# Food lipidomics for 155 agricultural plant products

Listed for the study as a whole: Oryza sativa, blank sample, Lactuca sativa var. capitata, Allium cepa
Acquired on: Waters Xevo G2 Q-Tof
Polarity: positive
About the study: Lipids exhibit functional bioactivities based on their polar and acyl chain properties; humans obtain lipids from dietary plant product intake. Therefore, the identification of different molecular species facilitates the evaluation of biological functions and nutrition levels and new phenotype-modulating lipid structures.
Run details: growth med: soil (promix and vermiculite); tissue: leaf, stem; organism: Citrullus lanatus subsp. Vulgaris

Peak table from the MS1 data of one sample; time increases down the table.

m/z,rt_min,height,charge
981.924,11.25,5.1e2,-
871.533,11.25,3.5e2,-
167.031,11.25,3.4e2,-
893.540,11.26,5.8e2,-
871.604,11.26,3.9e2,-
170.121,11.26,4.3e2,-
199.170,11.26,3.8e2,-
942.906,11.27,5.8e2,1
981.938,11.27,4.9e2,-
709.754,11.27,3.4e2,-
708.753,11.27,3.2e2,-
183.144,11.27,5.1e2,-
756.561,11.27,4.0e2,-
537.444,11.28,3.5e2,-
128.107,11.28,1.1e3,-
188.956,11.28,8.8e2,-
893.516,11.28,3.2e2,-
688.492,11.28,9.2e2,-
125.110,11.28,6.8e2,-
982.942,11.29,1.0e3,1
142.124,11.29,4.2e2,-
170.150,11.29,3.4e2,-
450.359,11.29,4.5e2,-
156.140,11.29,3.3e2,-
940.914,11.30,1.2e3,-
717.445,11.30,3.8e2,-
964.907,11.31,3.7e2,-
151.122,11.32,6.8e2,-
171.153,11.32,4.9e2,-
983.968,11.32,3.8e2,-
1006.908,11.33,7.2e2,-
536.432,11.33,7.1e2,-
139.123,11.33,3.9e2,-
156.137,11.33,3.4e2,-
149.022,11.34,8.9e2,-
1008.906,11.34,4.1e2,-
690.511,11.34,3.4e2,1
893.534,11.34,5.5e2,-
1007.915,11.36,7.3e2,-
142.122,11.36,6.6e2,-
125.106,11.36,5.8e2,-
688.483,11.36,5.3e2,-
893.884,11.36,3.8e2,-
850.843,11.36,3.1e2,-
392.281,11.37,6.5e2,-
169.126,11.38,7.8e2,-
158.149,11.38,4.8e2,-
850.838,11.38,4.4e2,-
111.092,11.38,1.3e3,-
688.507,11.38,7.5e2,-
1008.892,11.38,4.9e2,-
536.443,11.38,3.9e2,-
207.162,11.38,3.5e2,-
871.568,11.39,7.5e2,-
1047.939,11.39,3.9e2,1
758.586,11.39,3.4e2,-
409.382,11.40,1.1e3,-
894.542,11.40,4.5e2,-
167.035,11.41,5.2e2,-
536.434,11.41,3.6e2,-
151.127,11.41,3.5e2,-
149.026,11.41,8.6e2,-
155.119,11.41,7.1e2,-
170.121,11.41,3.9e2,-
893.535,11.42,5.8e2,-
207.159,11.42,3.8e2,-
450.352,11.42,4.5e2,-
872.584,11.42,3.9e2,-
139.123,11.43,5.1e2,-
892.892,11.43,3.2e2,-
871.596,11.44,3.9e2,-
1008.906,11.44,3.2e2,-
128.107,11.44,1.2e3,-
125.109,11.44,7.1e2,-
688.490,11.44,6.5e2,-
199.167,11.44,4.9e2,-
171.134,11.44,3.2e2,-
190.959,11.44,8.8e2,-
892.904,11.44,3.9e2,-
207.163,11.44,3.9e2,-
167.038,11.44,3.6e2,-
155.106,11.45,4.5e2,-
893.552,11.45,4.3e2,-
188.959,11.45,9.8e2,-
149.024,11.45,9.4e2,-
712.484,11.45,5.1e2,-
756.555,11.45,4.2e2,-
183.150,11.46,8.5e2,-
890.894,11.46,5.2e2,-
689.488,11.46,5.0e2,-
409.387,11.46,8.3e2,1
890.881,11.46,7.1e2,-
151.123,11.46,5.5e2,-
301.216,11.46,4.6e2,-
536.442,11.46,3.2e2,-
427.374,11.47,4.9e2,-
158.153,11.47,4.4e2,-
850.841,11.47,3.4e2,1
1195.119,11.47,7.3e2,1
710.475,11.47,4.1e2,-
